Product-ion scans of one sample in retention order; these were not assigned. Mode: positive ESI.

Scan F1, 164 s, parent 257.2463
- vs [over 50%]: 173.130; 240.143
- s [20 to 50%]: 89.038; 98.979; 131.082; 154.934; 164.078
- m [5 to 20%]: 57.077; 69.073; 89.062; 102.097; 106.039; 155.093; 163.074; 164.944; 214.952; 215.135; 215.147; 216.060; 238.949; 240.955; 252.963

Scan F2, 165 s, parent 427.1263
- vs [over 50%]: 312.988
- s [20 to 50%]: 427.121
- m [5 to 20%]: 268.980; 310.955; 310.977; 326.972

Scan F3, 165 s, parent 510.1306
- vs [over 50%]: 386.970
- s [20 to 50%]: 372.991
- m [5 to 20%]: 312.951; 326.966; 370.944; 388.974; 433.047; 493.106; 510.132
- w [up to 5%]: 298.939; 328.965

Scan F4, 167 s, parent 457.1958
- vs [over 50%]: 268.984
- s [20 to 50%]: 100.113; 252.985; 267.006; 323.218; 397.263
- m [5 to 20%]: 83.082; 88.114; 101.115; 266.996; 322.223; 323.055; 323.202; 329.071; 341.067; 397.225

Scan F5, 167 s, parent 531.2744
- vs [over 50%]: 531.274
- s [20 to 50%]: 119.086
- m [5 to 20%]: 133.066; 263.129; 397.204; 411.182
- w [up to 5%]: 235.150; 307.122

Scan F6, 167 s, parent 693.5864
- vs [over 50%]: 363.309
- s [20 to 50%]: 337.295; 693.586

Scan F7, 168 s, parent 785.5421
- vs [over 50%]: 785.548
- s [20 to 50%]: 429.253; 455.267; 725.528
- m [5 to 20%]: 295.196; 321.210; 395.239; 395.258; 429.287; 633.478; 651.492
- w [up to 5%]: 369.234; 429.213; 429.308; 693.513

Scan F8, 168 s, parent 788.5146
- vs [over 50%]: 321.214; 432.234; 458.244
- s [20 to 50%]: 295.197; 395.253; 396.252
- m [5 to 20%]: 184.072; 395.280; 431.209; 660.485; 668.286; 678.509; 726.523; 726.557; 728.435; 728.489; 728.571; 752.553
- w [up to 5%]: 322.216; 365.231; 369.234; 641.443

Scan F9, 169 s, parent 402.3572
- vs [over 50%]: 402.353
- s [20 to 50%]: 327.966
- m [5 to 20%]: 88.115; 100.116; 238.959; 252.980; 252.989; 267.003; 268.002; 268.982; 269.975; 283.273; 326.961
- w [up to 5%]: 59.070; 137.114; 312.979; 313.989; 342.073

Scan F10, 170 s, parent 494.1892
- vs [over 50%]: 312.952; 312.988; 326.971; 372.996
- s [20 to 50%]: 298.935; 387.970; 417.112
- m [5 to 20%]: 73.049; 315.004; 328.986; 357.025; 357.052; 375.004; 386.957; 415.004; 417.047; 494.193
- w [up to 5%]: 254.994; 328.955; 328.977; 331.009; 373.993

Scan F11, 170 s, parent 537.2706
- vs [over 50%]: 327.965; 477.247; 537.270
- s [20 to 50%]: 281.055; 326.970; 355.072; 371.106; 520.198
- m [5 to 20%]: 223.064; 266.999; 326.950; 329.986; 339.041; 345.977; 374.053; 387.974; 400.058; 403.207; 403.223; 434.117; 460.108; 520.173

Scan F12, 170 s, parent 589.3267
- vs [over 50%]: 589.333
- m [5 to 20%]: 59.065; 326.965; 447.940; 461.952
- w [up to 5%]: 88.115; 89.122; 100.116; 312.979; 326.949; 327.974; 370.943; 383.074; 433.920; 447.973; 461.968; 507.980; 508.012; 587.467

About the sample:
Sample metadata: run type: pooled QC
Project: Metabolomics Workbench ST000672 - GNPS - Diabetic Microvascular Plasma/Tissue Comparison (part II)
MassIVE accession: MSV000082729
